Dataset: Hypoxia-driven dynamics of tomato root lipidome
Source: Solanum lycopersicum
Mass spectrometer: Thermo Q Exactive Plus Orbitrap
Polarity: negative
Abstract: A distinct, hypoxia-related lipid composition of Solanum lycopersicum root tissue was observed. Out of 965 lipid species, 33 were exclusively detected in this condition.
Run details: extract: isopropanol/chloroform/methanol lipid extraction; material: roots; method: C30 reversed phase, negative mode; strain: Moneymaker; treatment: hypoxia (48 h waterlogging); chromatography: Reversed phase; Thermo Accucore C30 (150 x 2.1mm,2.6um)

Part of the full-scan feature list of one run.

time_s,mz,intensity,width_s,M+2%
1462,885.6827,6.4e5,6,19
1462,216.8532,2.7e5,70,-
1464,112.9460,1.2e5,5,-
1464,861.6790,8.0e4,9,-
1466,859.6670,2.8e5,7,-
1466,217.8534,7.9e4,19,-
1468,194.9292,8.5e4,184,-
1468,160.9173,4.1e5,7,-
1468,113.0225,2.1e5,11,-
1470,112.9801,2.0e5,14,-
1470,158.9896,9.6e4,8,-
1470,119.1064,7.8e4,73,-
1471,113.9875,5.8e5,11,-
1471,101.9323,3.5e5,35,-
1471,112.9806,1.8e5,16,-
1471,740.6780,1.1e5,6,-
1471,158.9675,8.8e4,16,-
1471,115.9150,8.5e4,13,-
1473,114.9327,4.1e5,11,-
1473,117.9177,3.4e5,11,-
1473,131.9144,2.5e5,36,-
1473,130.9277,2.4e5,31,-
1473,145.9300,2.3e5,35,-
1473,112.9462,1.6e5,9,-
1473,147.9200,1.6e5,131,-
1473,201.8583,1.4e5,25,-
1473,101.9227,9.1e4,35,-
1473,115.9605,6.9e4,9,-
1474,142.9278,5.1e5,26,-
1474,259.9006,3.9e5,33,-
1474,213.9101,3.7e5,33,-
1474,336.8556,2.0e5,25,39
1474,199.8503,1.4e5,22,-
1474,330.8569,1.3e5,33,-
1474,134.9205,1.3e5,11,-
1474,334.8546,1.3e5,33,-
1474,146.9265,1.2e5,34,-
1474,303.8984,1.0e5,22,-
1475,256.9062,1.8e5,32,-
1475,260.8989,1.1e5,23,-
1475,257.9083,7.6e4,27,-
1477,873.6829,7.0e4,7,-
1478,113.0233,2.1e5,12,-
1478,158.9807,7.1e4,18,-
1479,113.9875,6.2e5,4,-
1479,158.9896,1.1e5,16,-
1480,112.9801,2.2e5,13,-
1480,158.9675,1.0e5,13,-
1480,115.9156,9.2e4,15,-
1480,176.9123,8.9e4,42,-
1480,102.9305,8.6e4,27,-
1481,117.9177,3.5e5,10,-
1481,118.9351,1.4e5,33,-
1481,145.9256,1.1e5,32,-
1481,118.9314,8.0e4,35,-
1481,332.8550,7.6e4,23,-
1482,113.0226,2.3e5,19,-
1482,115.9593,8.9e4,27,-
1482,159.0386,8.2e4,30,-
1483,627.5721,3.8e5,8,15
1483,115.9152,8.0e4,11,-
1483,198.8636,6.8e4,33,-
1484,118.9255,2.3e5,21,-
1484,333.8559,1.2e5,25,-
1484,335.8560,9.2e4,26,-
1484,160.9900,8.4e4,36,-
1485,118.9228,4.7e5,13,-
1485,210.9158,1.9e5,33,-
1485,112.9874,1.6e5,32,-
1485,158.9812,8.8e4,17,-
1485,257.8565,8.2e4,85,-
1485,158.9091,7.4e4,5,-
1486,113.9248,5.7e5,34,-
1486,112.9450,1.9e5,20,-
1486,214.9087,9.5e4,32,-
1486,227.9814,6.8e4,21,-
1487,114.9327,4.4e5,25,-
1487,146.9206,2.3e5,26,-
1487,274.8958,1.7e5,25,-
1487,242.9056,7.4e4,24,-
1487,144.9165,6.9e4,21,-
1490,317.0057,7.2e4,28,-
1491,113.9875,5.9e5,6,-
1491,885.6826,4.3e5,6,23
1491,146.9222,1.7e5,36,-
1491,158.9681,8.3e4,16,-
1492,149.9357,5.7e5,98,-
1492,112.9803,1.8e5,10,-
1492,873.6824,1.1e5,7,-
1495,158.9896,1.0e5,19,-
1495,115.8785,7.5e4,19,-
1496,113.9875,6.1e5,3,-
1496,248.9602,3.1e5,15,-
1497,271.0160,2.0e5,21,-
1497,294.9502,2.0e5,11,-
1497,280.8983,1.7e5,5,-
1497,197.9624,1.4e5,11,-
1497,158.9679,7.6e4,20,-
1498,142.9278,4.2e5,5,-
1498,112.9803,1.9e5,13,-
1499,112.9808,1.6e5,4,-
1499,299.9191,8.1e4,34,-
1499,136.8904,2.6e5,35,-
1501,113.0222,1.3e5,3,-
1503,112.9460,1.5e5,13,-
1503,722.4714,9.5e4,7,-
1503,868.6801,7.3e4,5,23
1506,136.8904,2.6e5,10,-
1506,112.9802,1.5e5,6,-
1506,113.0231,2.2e5,5,-
1507,239.0594,8.1e4,7,-
1508,142.9278,2.3e5,9,-
1510,216.8791,2.1e5,9,-
1510,221.8783,1.3e5,11,-
1510,899.6981,1.3e5,7,24
1510,236.0826,1.1e5,224,-
1510,190.8875,1.1e5,9,-
1511,220.8770,2.5e5,9,-
1511,219.8781,2.2e5,10,-
1511,218.8774,1.4e5,9,-
1512,271.0160,3.6e5,8,-
1512,197.9624,3.2e5,7,-
1512,342.8548,9.9e4,27,-
1513,280.8983,2.1e5,6,-
1514,117.9349,5.7e5,4,-
1515,149.9357,5.4e5,32,-
1516,112.9802,1.9e5,13,-
1516,146.9222,1.9e5,15,-
1517,887.6983,6.4e5,7,18
1517,112.9449,2.0e5,4,-
1518,731.6349,2.5e5,8,16
1518,158.9896,1.1e5,13,-
1518,856.6794,7.5e4,5,-
1518,116.9197,5.4e5,3,-
1519,112.9882,2.1e5,143,-
1520,113.0229,2.6e5,4,-
1520,112.9801,2.0e5,15,-
1520,228.9937,8.2e4,205,-
1520,639.5724,6.9e4,6,-
1521,667.6036,2.5e5,7,16
1523,138.0184,1.6e5,104,-
1523,334.8547,1.4e5,19,-
1523,335.8560,8.7e4,17,-
1525,257.9084,7.4e4,24,-
1526,131.9144,1.7e5,74,-
1526,303.8984,1.1e5,14,-
1526,243.9529,9.0e4,9,-
1527,294.9503,3.2e5,9,-
1527,280.8983,3.0e5,9,-
1527,112.9808,1.9e5,9,-
1527,224.8798,1.3e5,14,-
1527,221.8783,1.3e5,18,-
1527,187.8880,7.2e4,17,-
1528,112.9803,2.0e5,21,-
1528,158.9897,9.7e4,8,-
1528,317.0057,9.1e4,15,-
1530,259.9006,2.5e5,17,-
1530,330.8569,1.2e5,17,52
1530,256.9062,1.1e5,18,-
1530,199.8503,9.5e4,17,-
1530,214.9087,8.2e4,15,-
1530,239.0594,7.1e4,6,-
1531,113.9248,4.1e5,10,-
1531,200.8582,3.9e5,17,-
1531,213.9101,3.2e5,16,-
1531,100.9245,2.4e5,37,-
1531,274.8958,1.0e5,18,-
1531,182.9877,1.1e5,535,-
1531,201.8584,9.9e4,16,-
1532,112.9456,2.1e5,11,-
1532,130.9277,1.6e5,78,-
1532,333.8559,1.2e5,18,-
1532,142.9278,3.4e5,66,-
1532,336.8556,1.9e5,18,-
1532,338.8576,9.7e4,18,-
1534,158.9896,1.1e5,10,-
1534,208.8481,6.9e4,23,-
1536,113.9875,6.1e5,6,-
1536,135.8935,1.2e5,22,-
1536,210.8483,1.0e5,20,-
1536,212.8491,1.2e5,24,-
1536,882.6960,8.7e4,5,21
1537,209.8492,7.9e4,33,-
1538,113.0229,2.4e5,9,-
1538,112.9802,2.0e5,12,-
1538,112.9442,1.4e5,3,-
1539,116.9196,6.3e5,3,-
1540,655.6037,6.3e5,6,12
1540,913.7139,4.5e5,5,18
1543,206.8502,7.7e4,21,-
1544,887.6987,1.8e5,6,23
1544,103.0386,1.7e5,137,-
1545,117.9177,2.0e5,16,-
1546,113.0228,2.4e5,7,-
1546,100.9245,2.4e5,24,-
1546,336.8556,2.2e5,9,-
1546,333.8559,1.6e5,10,-
1546,334.8546,1.4e5,10,-
1546,330.8569,1.2e5,9,61
1546,256.9062,1.1e5,10,-
